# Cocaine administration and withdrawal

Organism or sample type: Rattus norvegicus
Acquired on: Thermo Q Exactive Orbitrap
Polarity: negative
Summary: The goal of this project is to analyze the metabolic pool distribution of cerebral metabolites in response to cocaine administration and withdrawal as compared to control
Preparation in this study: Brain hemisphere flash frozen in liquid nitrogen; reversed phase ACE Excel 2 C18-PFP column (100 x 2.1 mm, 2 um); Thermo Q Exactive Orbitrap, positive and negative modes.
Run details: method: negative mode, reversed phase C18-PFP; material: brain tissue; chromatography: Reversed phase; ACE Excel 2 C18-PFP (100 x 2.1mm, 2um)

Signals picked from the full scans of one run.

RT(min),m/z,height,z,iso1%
0.68,748.1,2.5e4,-,-
0.68,660.9,2.4e4,-,-
0.68,517.0,2.4e4,-,-
0.68,622.0,2.1e4,-,-
0.68,825.9,2.1e4,-,-
0.68,572.0,2.0e4,-,-
0.68,614.7,2.0e4,-,-
0.68,223.0,1.9e4,-,-
0.68,566.8,1.9e4,-,-
0.68,580.9,1.9e4,-,-
0.68,452.8,1.7e4,-,-
0.68,406.0,1.7e4,-,-
0.68,758.0,1.5e4,-,-
0.68,929.2,1.4e4,-,-
0.69,149.1,4.2e4,-,-
0.69,280.1,4.2e4,-,-
0.69,431.9,3.3e4,-,-
0.69,144.1,3.2e4,-,-
0.69,442.9,3.1e4,-,-
0.69,130.1,3.1e4,-,-
0.69,409.9,3.0e4,-,-
0.69,157.1,2.8e4,-,-
0.69,466.3,2.3e4,-,-
0.69,219.1,2.3e4,-,-
0.69,408.9,2.2e4,-,-
0.69,205.0,2.2e4,-,-
0.69,226.0,2.1e4,-,-
0.69,231.2,2.0e4,-,-
0.69,148.1,1.9e4,-,-
0.69,159.0,1.8e4,-,-
0.69,539.9,1.8e4,-,-
0.69,177.1,1.3e4,-,-
0.69,533.9,1.1e4,-,-
0.69,85.0,1.1e4,-,-
0.69,122.0,1.0e4,-,-
0.69,810.0,1.0e4,-,-
0.69,429.9,4.1e4,1,33
0.69,151.1,4.0e4,-,-
0.69,175.1,4.0e4,-,-
0.69,436.9,3.8e4,-,-
0.69,228.1,2.8e4,-,-
0.69,381.9,2.5e4,-,-
0.69,277.1,2.4e4,-,-
0.69,211.1,2.2e4,-,-
0.69,239.0,2.0e4,-,-
0.69,209.0,1.5e4,-,-
0.69,249.3,1.2e4,-,-
0.69,414.8,1.0e4,-,-
0.70,390.9,3.3e4,-,-
0.70,338.1,3.0e4,-,-
0.70,355.1,2.7e4,-,-
0.70,153.1,2.3e4,-,-
0.70,121.1,1.8e4,-,-
0.70,273.0,1.8e4,-,-
0.70,264.1,1.1e4,-,-
0.70,777.9,6.6e3,-,-
0.71,349.1,3.9e4,-,-
0.71,379.1,3.2e4,-,-
0.71,521.0,2.9e4,-,-
0.71,553.0,2.4e4,1,42
0.71,363.2,1.6e4,-,-
0.71,133.1,1.2e4,-,-
0.71,512.1,9.4e3,-,-
0.71,170.1,8.6e3,-,-
0.71,862.4,8.4e3,-,-
0.71,676.8,3.9e4,-,-
0.71,543.9,3.8e4,-,-
0.71,103.1,3.3e4,-,-
0.71,720.7,1.8e4,-,-
0.71,711.0,1.3e4,-,-
0.71,476.0,9.4e3,-,-
0.72,845.0,2.5e4,-,-
0.72,708.2,2.2e4,-,-
0.72,882.7,1.6e4,-,-
0.72,856.8,1.3e4,-,-
0.72,844.4,2.7e4,-,-
0.72,176.1,1.8e4,-,-
0.72,774.6,1.8e4,-,-
0.72,470.2,9.3e3,-,-
0.73,941.0,2.6e4,1,29
0.73,947.9,1.9e4,1,42
0.73,146.1,1.5e4,-,-
0.73,870.0,1.5e4,-,-
0.73,882.2,1.2e4,-,-
0.73,552.0,1.0e4,-,-
0.73,539.1,6.5e3,-,-
0.74,323.1,3.2e4,1,23
0.74,424.9,2.6e4,-,-
0.74,780.9,2.5e4,-,-
0.74,516.2,2.4e4,-,-
0.74,443.9,2.2e4,1,35
0.74,870.2,2.2e4,1,88
0.74,884.1,2.1e4,-,-
0.74,986.2,1.1e4,-,-
0.74,811.9,9.5e3,-,-
0.74,940.3,9.0e3,-,-
0.74,968.2,9.0e3,-,-
0.74,99.1,8.7e3,-,-
0.74,766.4,8.6e3,-,-
0.74,979.3,6.7e3,-,-
